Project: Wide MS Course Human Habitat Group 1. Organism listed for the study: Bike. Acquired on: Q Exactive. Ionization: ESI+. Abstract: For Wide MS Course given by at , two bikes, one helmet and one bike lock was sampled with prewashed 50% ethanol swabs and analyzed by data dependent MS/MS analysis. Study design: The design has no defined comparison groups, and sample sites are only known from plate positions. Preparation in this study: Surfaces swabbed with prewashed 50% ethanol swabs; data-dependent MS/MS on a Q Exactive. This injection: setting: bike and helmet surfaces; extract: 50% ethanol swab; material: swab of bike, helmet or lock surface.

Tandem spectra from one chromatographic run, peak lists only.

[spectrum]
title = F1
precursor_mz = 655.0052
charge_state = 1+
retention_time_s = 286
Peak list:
m=98.985;h=100
m=174.992;h=29
m=176.989;h=8
m=251.000;h=11
m=252.997;h=8
m=327.008;h=2
m=329.005;h=3

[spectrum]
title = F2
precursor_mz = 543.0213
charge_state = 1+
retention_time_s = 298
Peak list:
m=98.985;h=16
m=139.015;h=100
m=140.019;h=4
m=174.992;h=2
m=215.023;h=14
m=216.027;h=1
m=217.020;h=6
m=291.031;h=2
m=293.028;h=2

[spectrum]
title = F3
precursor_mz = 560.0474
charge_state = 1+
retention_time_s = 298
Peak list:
m=98.985;h=13
m=139.015;h=100
m=140.019;h=4
m=174.992;h=2
m=215.023;h=17
m=216.027;h=2
m=217.020;h=8
m=291.031;h=5
m=293.028;h=6
m=447.347;h=1
m=467.013;h=2
m=543.021;h=2

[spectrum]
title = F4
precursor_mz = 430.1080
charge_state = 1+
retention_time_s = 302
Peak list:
m=77.016;h=2
m=98.985;h=100
m=116.995;h=2
m=119.086;h=2
m=129.055;h=1
m=135.057;h=10
m=135.080;h=1
m=137.054;h=2
m=174.992;h=42
m=175.996;h=1
m=176.989;h=8
m=251.000;h=27
m=252.003;h=2
m=252.997;h=12
m=309.041;h=2
m=385.050;h=4
m=387.047;h=4
m=415.232;h=2

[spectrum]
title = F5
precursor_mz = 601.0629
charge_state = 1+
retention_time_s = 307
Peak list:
m=98.985;h=23
m=99.081;h=1
m=139.015;h=100
m=140.019;h=4
m=174.992;h=3
m=176.989;h=1
m=197.057;h=3
m=215.023;h=14
m=216.027;h=1
m=217.020;h=6
m=252.997;h=1
m=273.065;h=2
m=291.031;h=2
m=293.028;h=3
m=351.070;h=1

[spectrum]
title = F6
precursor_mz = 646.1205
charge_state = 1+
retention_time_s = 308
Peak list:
m=89.060;h=5
m=98.985;h=19
m=107.086;h=3
m=125.096;h=3
m=133.086;h=3
m=139.015;h=100
m=140.019;h=4
m=174.992;h=4
m=197.057;h=3
m=215.023;h=17
m=217.020;h=7
m=227.127;h=4
m=273.065;h=3
m=291.031;h=4
m=293.028;h=5
m=349.073;h=3
m=351.070;h=4
m=601.063;h=3

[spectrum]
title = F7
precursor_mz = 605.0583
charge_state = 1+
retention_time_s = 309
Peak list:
m=89.060;h=3
m=97.102;h=2
m=98.985;h=28
m=99.081;h=2
m=125.096;h=3
m=139.015;h=100
m=140.019;h=8
m=141.020;h=4
m=174.992;h=2
m=176.989;h=4
m=189.112;h=3
m=197.057;h=2
m=215.023;h=6
m=217.020;h=14
m=227.127;h=4
m=275.062;h=2
m=293.028;h=2
m=295.025;h=2

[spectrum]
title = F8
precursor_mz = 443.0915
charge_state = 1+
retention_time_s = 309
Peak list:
m=77.016;h=17
m=79.013;h=3
m=98.985;h=100
m=99.081;h=1
m=117.091;h=2
m=135.057;h=44
m=136.061;h=2
m=137.054;h=8
m=139.015;h=57
m=157.026;h=2
m=174.992;h=29
m=176.989;h=5
m=193.099;h=5
m=215.023;h=9
m=217.021;h=1
m=251.000;h=10
m=252.997;h=4
m=291.031;h=1

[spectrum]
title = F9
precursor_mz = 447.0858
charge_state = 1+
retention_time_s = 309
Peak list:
m=77.016;h=7
m=79.013;h=14
m=89.060;h=3
m=98.985;h=100
m=100.989;h=3
m=135.057;h=16
m=136.061;h=3
m=137.054;h=32
m=138.058;h=3
m=139.015;h=50
m=140.019;h=3
m=174.992;h=10
m=176.989;h=21
m=195.096;h=4
m=217.020;h=6
m=252.997;h=8
m=254.994;h=5
m=349.294;h=3

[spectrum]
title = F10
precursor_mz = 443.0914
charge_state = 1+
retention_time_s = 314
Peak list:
m=77.016;h=15
m=79.013;h=3
m=81.070;h=2
m=89.060;h=3
m=95.086;h=2
m=98.985;h=100
m=99.081;h=2
m=107.086;h=2
m=117.091;h=2
m=135.057;h=39
m=137.054;h=6
m=139.015;h=53
m=174.992;h=27
m=176.989;h=4
m=193.099;h=5
m=215.023;h=8
m=251.000;h=9
m=252.997;h=3

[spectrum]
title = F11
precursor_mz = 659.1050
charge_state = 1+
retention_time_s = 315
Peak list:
m=81.070;h=2
m=87.045;h=4
m=89.060;h=6
m=95.086;h=2
m=98.985;h=23
m=99.081;h=3
m=107.086;h=3
m=109.101;h=2
m=133.086;h=3
m=139.015;h=100
m=140.019;h=4
m=174.992;h=4
m=197.057;h=3
m=215.023;h=14
m=217.020;h=6
m=273.065;h=4
m=291.031;h=2
m=293.028;h=2

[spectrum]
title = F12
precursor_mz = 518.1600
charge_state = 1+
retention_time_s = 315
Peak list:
m=77.016;h=4
m=87.045;h=3
m=89.060;h=7
m=98.985;h=28
m=99.081;h=3
m=133.086;h=4
m=135.057;h=22
m=139.015;h=100
m=174.992;h=9
m=193.099;h=5
m=215.023;h=26
m=217.021;h=4
m=251.000;h=6
m=273.065;h=5
m=291.031;h=10
m=293.028;h=4
m=349.073;h=11
m=351.070;h=4
